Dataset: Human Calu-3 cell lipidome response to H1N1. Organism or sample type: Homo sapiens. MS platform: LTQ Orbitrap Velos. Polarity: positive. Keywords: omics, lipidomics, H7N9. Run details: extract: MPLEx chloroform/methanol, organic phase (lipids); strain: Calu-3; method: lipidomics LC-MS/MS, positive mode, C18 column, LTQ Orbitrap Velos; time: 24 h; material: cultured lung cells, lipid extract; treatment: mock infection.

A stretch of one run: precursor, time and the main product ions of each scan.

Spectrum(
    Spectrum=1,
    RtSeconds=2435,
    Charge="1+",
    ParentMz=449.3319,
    Mz=[177.004, 243.049, 253.096, 259.106, 291.117, 293.135, 309.221, 331.198, 333.363, 337.257, 343.222, 347.186, 351.321, 359.097, 361.359, 378.222, 388.951, 391.276, 393.200, 404.243, 405.210, 407.289, 413.501, 415.117, 419.277, 431.276, 432.379, 433.309],
    relInt=[71, 82, 55, 102, 89, 95, 86, 94, 56, 105, 60, 74, 156, 59, 59, 54, 66, 99, 997, 59, 112, 159, 121, 134, 64, 999, 437, 74]
)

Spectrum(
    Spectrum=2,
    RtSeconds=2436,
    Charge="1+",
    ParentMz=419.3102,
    Mz=[85.088, 127.067, 148.998, 261.148, 275.097, 289.160, 293.119],
    relInt=[90, 426, 122, 45, 999, 41, 268]
)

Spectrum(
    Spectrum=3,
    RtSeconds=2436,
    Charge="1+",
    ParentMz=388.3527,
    Mz=[105.069, 122.095, 388.352],
    relInt=[304, 569, 999]
)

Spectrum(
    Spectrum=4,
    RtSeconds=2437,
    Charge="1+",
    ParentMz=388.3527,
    Mz=[105.040, 122.066, 371.240],
    relInt=[544, 999, 258]
)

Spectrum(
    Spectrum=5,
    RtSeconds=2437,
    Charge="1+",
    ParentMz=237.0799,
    Mz=[116.966, 134.977, 195.033, 237.080],
    relInt=[799, 102, 999, 65]
)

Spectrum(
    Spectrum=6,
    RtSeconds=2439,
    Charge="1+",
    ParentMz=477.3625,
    Mz=[171.090, 195.232, 203.096, 225.014, 265.271, 307.126, 357.241, 361.271, 371.293, 385.380, 391.291, 392.701, 393.323, 401.368, 403.269, 412.154, 417.240, 417.861, 419.460, 420.199, 421.392, 435.181, 445.527, 446.329, 449.436, 459.425, 460.338, 468.962],
    relInt=[48, 41, 40, 55, 75, 64, 69, 65, 80, 48, 47, 122, 44, 43, 41, 44, 258, 53, 87, 46, 109, 66, 50, 66, 45, 745, 999, 142]
)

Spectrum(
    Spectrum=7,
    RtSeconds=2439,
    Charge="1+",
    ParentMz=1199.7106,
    Mz=[91.986, 110.103, 132.985, 159.116, 321.878, 336.062, 337.065, 338.066, 450.688, 496.814, 497.511, 579.913, 645.606, 788.488, 800.596, 885.604, 886.601, 1195.864],
    relInt=[55, 62, 123, 55, 62, 999, 227, 153, 52, 54, 56, 54, 54, 55, 76, 113, 309, 65]
)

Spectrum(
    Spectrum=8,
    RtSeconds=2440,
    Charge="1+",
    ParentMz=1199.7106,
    Mz=[336.055, 885.654, 886.763, 911.694, 927.549, 1109.647, 1114.636, 1115.375, 1180.870, 1181.800],
    relInt=[68, 156, 367, 44, 49, 48, 55, 42, 59, 999]
)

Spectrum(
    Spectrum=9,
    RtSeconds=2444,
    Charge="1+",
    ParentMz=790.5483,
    Mz=[184.078, 211.116, 282.318, 397.103, 399.730, 422.115, 463.344, 465.439, 492.198, 503.344, 536.393, 537.265, 546.453, 591.416, 601.527, 605.584, 607.627, 649.628, 690.660, 703.704, 705.599, 710.708, 717.455, 730.429, 731.533, 772.574, 773.539, 781.581],
    relInt=[293, 63, 82, 54, 50, 110, 175, 78, 46, 66, 90, 72, 49, 322, 94, 999, 102, 157, 91, 98, 87, 54, 96, 254, 660, 449, 98, 90]
)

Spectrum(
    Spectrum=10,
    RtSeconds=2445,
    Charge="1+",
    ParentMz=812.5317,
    Mz=[184.172, 207.975, 457.740, 500.689, 519.345, 528.178, 538.408, 594.295, 605.742, 627.653, 644.353, 646.369, 672.580, 699.471, 700.369, 714.716, 725.506, 726.454, 730.465, 734.710, 752.537, 753.638, 755.307, 756.469, 794.575, 795.560, 803.474],
    relInt=[105, 741, 60, 52, 42, 56, 45, 197, 350, 892, 44, 46, 89, 70, 173, 345, 669, 46, 46, 66, 90, 163, 76, 999, 199, 97, 108]
)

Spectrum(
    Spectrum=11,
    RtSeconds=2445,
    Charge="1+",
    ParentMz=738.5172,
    Mz=[184.070, 185.074, 219.171, 519.326],
    relInt=[999, 102, 67, 50]
)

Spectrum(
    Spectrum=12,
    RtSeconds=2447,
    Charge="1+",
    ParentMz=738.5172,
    Mz=[184.058, 313.388, 375.151, 482.344, 514.429, 519.315, 520.253, 544.313, 555.355, 558.964, 566.484, 568.606, 597.540, 615.548, 616.319, 622.221, 638.409, 653.201, 678.433, 679.384, 680.513, 694.224, 695.501, 709.714, 719.843, 720.631, 721.693, 723.641],
    relInt=[800, 85, 87, 81, 83, 327, 121, 101, 340, 82, 130, 118, 999, 167, 93, 79, 96, 100, 242, 157, 128, 208, 318, 240, 366, 174, 251, 130]
)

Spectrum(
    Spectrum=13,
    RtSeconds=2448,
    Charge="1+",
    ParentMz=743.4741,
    Mz=[95.084, 97.100, 109.100, 120.964, 121.099, 123.115, 135.115, 184.071, 195.000, 229.213, 285.238, 311.254, 313.269, 339.284, 361.266, 405.195, 431.211, 433.227, 459.242, 559.482],
    relInt=[106, 48, 74, 852, 61, 52, 73, 361, 168, 47, 999, 599, 628, 865, 50, 142, 73, 64, 120, 41]
)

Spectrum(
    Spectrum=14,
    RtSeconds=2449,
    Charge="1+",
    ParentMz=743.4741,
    Mz=[285.270, 405.200, 431.196, 433.233, 459.236, 602.587, 683.617, 684.530, 725.497],
    relInt=[53, 704, 623, 467, 999, 55, 89, 61, 217]
)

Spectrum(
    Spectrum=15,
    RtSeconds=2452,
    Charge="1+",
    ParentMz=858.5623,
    Mz=[184.086, 505.287, 590.570, 594.675, 598.545, 617.892, 621.301, 641.443, 653.108, 657.437, 659.669, 661.678, 673.598, 686.444, 696.354, 730.318, 736.874, 758.021, 771.429, 773.736, 798.725, 799.665, 800.572, 815.776, 826.469, 831.377, 840.788, 841.735],
    relInt=[312, 168, 128, 206, 507, 283, 188, 178, 134, 200, 187, 222, 839, 164, 170, 121, 116, 115, 999, 264, 121, 250, 197, 159, 140, 243, 362, 835]
)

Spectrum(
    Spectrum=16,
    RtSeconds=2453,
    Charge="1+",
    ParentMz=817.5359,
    Mz=[407.345, 433.202, 457.259, 459.349, 481.383, 505.311, 507.328, 758.496, 761.558, 799.533],
    relInt=[99, 322, 51, 41, 61, 999, 101, 45, 43, 181]
)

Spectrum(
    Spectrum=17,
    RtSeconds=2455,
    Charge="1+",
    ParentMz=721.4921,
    Mz=[100.111, 184.071, 185.074, 504.167],
    relInt=[87, 999, 140, 40]
)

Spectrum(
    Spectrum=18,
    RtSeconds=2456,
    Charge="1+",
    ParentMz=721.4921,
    Mz=[184.009, 269.271, 353.052, 381.196, 418.426, 437.369, 464.427, 504.258, 508.422, 521.106, 527.350, 548.199, 580.540, 598.653, 603.320, 606.900, 613.545, 623.479, 648.320, 659.047, 661.287, 663.708, 665.587, 677.212, 685.824, 689.258, 703.500, 704.402],
    relInt=[672, 80, 48, 66, 63, 59, 52, 93, 52, 105, 59, 54, 227, 55, 59, 95, 77, 284, 55, 53, 157, 140, 68, 95, 94, 217, 999, 198]
)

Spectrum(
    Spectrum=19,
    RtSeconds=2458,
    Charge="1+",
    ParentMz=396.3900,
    Mz=[159.078, 175.013, 205.038, 223.048, 241.059],
    relInt=[101, 66, 41, 999, 330]
)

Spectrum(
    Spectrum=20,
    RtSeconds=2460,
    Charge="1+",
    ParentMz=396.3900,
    Mz=[101.049, 109.057, 128.031, 192.954, 208.007, 215.987, 223.020, 227.182, 228.245, 241.122, 278.293, 302.997, 304.352, 306.155, 307.280, 311.146, 315.154, 320.101, 321.025, 323.672, 338.188, 351.319, 352.258, 360.346, 361.396, 378.312, 379.377, 386.301],
    relInt=[59, 52, 58, 119, 74, 63, 348, 94, 118, 90, 90, 52, 89, 73, 63, 108, 75, 170, 66, 55, 164, 228, 166, 221, 80, 999, 853, 93]
)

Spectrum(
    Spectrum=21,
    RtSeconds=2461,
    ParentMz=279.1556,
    Mz=[148.980, 155.165, 167.076, 205.019, 219.064, 243.231, 252.191, 261.273],
    relInt=[224, 53, 175, 999, 61, 130, 42, 354]
)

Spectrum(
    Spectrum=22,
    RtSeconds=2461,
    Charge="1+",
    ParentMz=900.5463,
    Mz=[90.890, 133.083, 136.881, 137.973, 169.902, 184.070, 200.202, 201.061, 213.764, 250.952, 286.988, 318.261, 567.498, 815.469, 827.764],
    relInt=[141, 178, 136, 106, 111, 985, 107, 121, 110, 128, 329, 116, 101, 999, 121]
)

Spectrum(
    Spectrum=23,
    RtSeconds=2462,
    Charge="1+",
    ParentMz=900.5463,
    Mz=[286.993, 562.209, 568.186, 570.008, 575.686, 589.529, 627.369, 644.598, 738.438, 763.802, 779.292, 780.590, 782.589, 798.731, 813.600, 815.638, 816.617, 825.561, 840.424, 841.365, 842.491, 850.460, 855.457, 864.484, 865.718, 868.408, 882.588, 883.787],
    relInt=[151, 99, 85, 92, 90, 105, 148, 116, 221, 348, 102, 117, 119, 162, 280, 999, 110, 214, 232, 156, 139, 99, 151, 213, 104, 120, 622, 354]
)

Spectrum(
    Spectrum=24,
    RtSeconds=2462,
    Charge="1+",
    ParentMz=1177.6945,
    Mz=[884.595, 885.597, 886.599, 1133.704, 1177.694],
    relInt=[133, 401, 999, 85, 78]
)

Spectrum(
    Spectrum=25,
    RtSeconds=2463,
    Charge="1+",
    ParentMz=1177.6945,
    Mz=[884.635, 885.656, 886.632, 1159.723],
    relInt=[141, 407, 999, 47]
)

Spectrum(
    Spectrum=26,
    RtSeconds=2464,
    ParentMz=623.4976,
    Mz=[91.053, 93.069, 95.084, 105.068, 109.100, 119.084, 121.099, 133.099, 147.115, 184.071, 185.074, 223.048, 224.051, 271.201, 272.205, 273.208, 279.109, 280.114, 337.268, 433.148, 434.151, 435.153, 455.124, 510.182, 511.184, 623.494],
    relInt=[66, 47, 108, 46, 54, 49, 70, 53, 64, 999, 173, 56, 49, 49, 78, 49, 41, 57, 66, 45, 141, 148, 55, 54, 117, 93]
)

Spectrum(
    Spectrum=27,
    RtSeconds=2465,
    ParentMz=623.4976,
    Mz=[184.091, 185.107, 203.224, 242.241, 271.188, 272.235, 336.222, 337.245, 339.274, 343.252, 391.339, 434.268, 435.226, 455.115, 510.249, 511.277, 565.484, 566.395, 567.269, 605.725, 606.448],
    relInt=[188, 41, 41, 51, 88, 48, 40, 999, 357, 43, 42, 48, 67, 45, 137, 234, 57, 207, 921, 47, 43]
)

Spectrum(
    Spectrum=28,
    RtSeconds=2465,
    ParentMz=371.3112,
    Mz=[116.966, 195.033, 268.946, 285.006, 310.992, 329.003, 355.065],
    relInt=[181, 999, 73, 168, 79, 66, 145]
)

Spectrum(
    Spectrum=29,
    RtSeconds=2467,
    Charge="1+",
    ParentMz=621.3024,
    Mz=[147.115, 159.078, 189.161, 193.038, 197.130, 213.160, 215.140, 223.048, 241.060, 241.192, 243.171, 244.994, 271.202, 279.110, 295.106, 297.120, 321.024, 335.172, 377.086, 397.054, 433.148, 453.116, 509.178, 565.241, 621.301],
    relInt=[32, 35, 13, 27, 15, 38, 101, 141, 16, 21, 33, 19, 187, 178, 18, 16, 19, 116, 40, 24, 250, 150, 315, 43, 999]
)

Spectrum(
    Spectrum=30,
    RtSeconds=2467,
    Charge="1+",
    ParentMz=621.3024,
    Mz=[241.169, 271.152, 279.074, 335.144, 433.158, 453.152, 509.176, 565.268],
    relInt=[78, 121, 56, 182, 155, 56, 368, 999]
)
